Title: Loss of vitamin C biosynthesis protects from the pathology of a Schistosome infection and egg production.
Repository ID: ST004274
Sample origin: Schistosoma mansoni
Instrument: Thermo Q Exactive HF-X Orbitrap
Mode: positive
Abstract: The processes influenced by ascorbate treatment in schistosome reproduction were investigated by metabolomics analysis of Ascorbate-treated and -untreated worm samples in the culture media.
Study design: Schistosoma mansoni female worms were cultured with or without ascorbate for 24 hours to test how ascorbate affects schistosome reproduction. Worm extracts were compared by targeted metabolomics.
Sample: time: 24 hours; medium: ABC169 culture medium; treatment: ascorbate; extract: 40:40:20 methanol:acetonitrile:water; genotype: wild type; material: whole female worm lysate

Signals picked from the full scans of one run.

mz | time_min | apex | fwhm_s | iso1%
161.079 | 12.32 | 2.5e5 | 48 | -
148.096 | 12.32 | 1.2e5 | 10 | -
145.133 | 12.32 | 9.8e4 | 14 | -
202.180 | 12.32 | 6.1e4 | 10 | -
167.081 | 12.32 | 5.4e4 | 12 | -
101.071 | 12.34 | 1.1e5 | 9 | -
207.017 | 12.34 | 1.1e5 | 25 | -
182.081 | 12.34 | 8.4e4 | 25 | -
157.073 | 12.34 | 7.5e4 | 7 | -
255.097 | 12.36 | 5.9e5 | 29 | -
177.120 | 12.37 | 9.3e4 | 24 | -
157.097 | 12.37 | 7.6e4 | 22 | -
212.164 | 12.37 | 7.2e4 | 13 | -
193.001 | 12.37 | 7.2e4 | 13 | -
239.148 | 12.39 | 8.1e4 | 40 | -
143.081 | 12.39 | 6.1e4 | 12 | -
136.075 | 12.41 | 7.3e4 | 15 | -
87.091 | 12.45 | 9.1e4 | 20 | -
465.143 | 12.45 | 8.4e4 | 31 | -
311.944 | 12.45 | 6.4e4 | 6 | -
127.123 | 12.47 | 1.1e5 | 51 | -
915.235 | 12.47 | 9.3e4 | 8 | -
419.314 | 12.49 | 1.7e5 | 18 | -
213.159 | 12.49 | 1.0e5 | 38 | -
154.044 | 12.49 | 7.2e4 | 17 | -
239.138 | 12.49 | 6.3e4 | 13 | -
151.096 | 12.49 | 6.2e4 | 10 | -
124.039 | 12.51 | 1.0e5 | 12 | -
340.949 | 12.51 | 7.5e4 | 8 | -
77.871 | 12.51 | 5.5e4 | 9 | -
172.152 | 12.53 | 1.4e5 | 6 | -
299.977 | 12.53 | 1.3e5 | 11 | -
224.127 | 12.53 | 1.1e5 | 21 | -
382.043 | 12.53 | 9.9e4 | 20 | -
355.085 | 12.53 | 9.4e4 | 17 | -
155.081 | 12.53 | 6.7e4 | 54 | -
175.114 | 12.55 | 8.9e5 | 14 | -
176.116 | 12.55 | 7.8e5 | 18 | -
175.161 | 12.55 | 7.7e5 | 21 | -
175.107 | 12.55 | 3.1e5 | 8 | -
169.133 | 12.55 | 3.0e5 | 32 | -
175.132 | 12.55 | 2.5e5 | 11 | -
175.128 | 12.55 | 2.1e5 | 21 | -
225.396 | 12.55 | 2.1e5 | 8 | -
219.082 | 12.55 | 2.1e5 | 21 | -
100.112 | 12.55 | 1.7e5 | 5 | -
114.102 | 12.55 | 1.4e5 | 7 | -
113.090 | 12.55 | 1.3e5 | 8 | -
97.076 | 12.55 | 1.3e5 | 8 | -
420.969 | 12.55 | 1.0e5 | 14 | -
213.094 | 12.55 | 8.5e4 | 17 | -
111.044 | 12.55 | 8.2e4 | 22 | -
249.163 | 12.55 | 7.3e4 | 10 | -
391.051 | 12.55 | 7.2e4 | 5 | -
77.814 | 12.55 | 5.8e4 | 25 | -
118.079 | 12.55 | 5.6e4 | 14 | -
175.123 | 12.57 | 1.3e6 | 9 | -
175.122 | 12.57 | 1.3e6 | 8 | -
175.077 | 12.57 | 6.7e5 | 11 | -
136.021 | 12.57 | 2.3e5 | 11 | -
235.056 | 12.57 | 2.2e5 | 7 | -
213.074 | 12.57 | 1.8e5 | 20 | -
239.094 | 12.57 | 1.4e5 | 21 | -
98.060 | 12.57 | 1.3e5 | 23 | -
248.058 | 12.57 | 1.3e5 | 17 | -
269.107 | 12.57 | 9.7e4 | 28 | -
211.107 | 12.57 | 9.1e4 | 26 | -
279.092 | 12.57 | 8.0e4 | 35 | -
175.123 | 12.59 | 1.2e6 | 14 | -
197.100 | 12.59 | 6.0e5 | 17 | -
175.125 | 12.59 | 4.5e5 | 18 | -
70.066 | 12.59 | 1.5e5 | 14 | -
170.096 | 12.59 | 8.0e4 | 6 | -
190.049 | 12.59 | 5.9e4 | 13 | -
359.028 | 12.59 | 5.6e4 | 22 | -
171.149 | 12.60 | 1.3e6 | 350 | -
386.205 | 12.60 | 1.1e6 | 13 | 10
130.097 | 12.60 | 1.1e6 | 20 | -
175.114 | 12.60 | 9.2e5 | 14 | -
158.092 | 12.60 | 9.1e5 | 20 | -
175.111 | 12.60 | 2.8e5 | 14 | -
175.108 | 12.60 | 2.4e5 | 6 | -
170.128 | 12.60 | 1.9e5 | 10 | -
167.048 | 12.60 | 1.1e5 | 20 | -
166.050 | 12.60 | 1.0e5 | 17 | -
185.092 | 12.60 | 9.5e4 | 25 | -
300.470 | 12.60 | 9.4e4 | 49 | -
174.510 | 12.60 | 9.0e4 | 15 | -
175.731 | 12.60 | 8.9e4 | 18 | -
142.086 | 12.60 | 7.1e4 | 16 | -
175.162 | 12.62 | 6.9e5 | 21 | -
175.127 | 12.62 | 2.7e5 | 15 | -
346.330 | 12.62 | 2.3e5 | 31 | -
212.101 | 12.62 | 1.8e5 | 24 | -
175.102 | 12.62 | 1.8e5 | 16 | -
175.101 | 12.62 | 1.5e5 | 9 | -
194.084 | 12.62 | 1.1e5 | 9 | -
157.108 | 12.62 | 8.7e4 | 16 | -
175.075 | 12.64 | 7.0e5 | 15 | -
310.200 | 12.64 | 1.7e5 | 16 | -
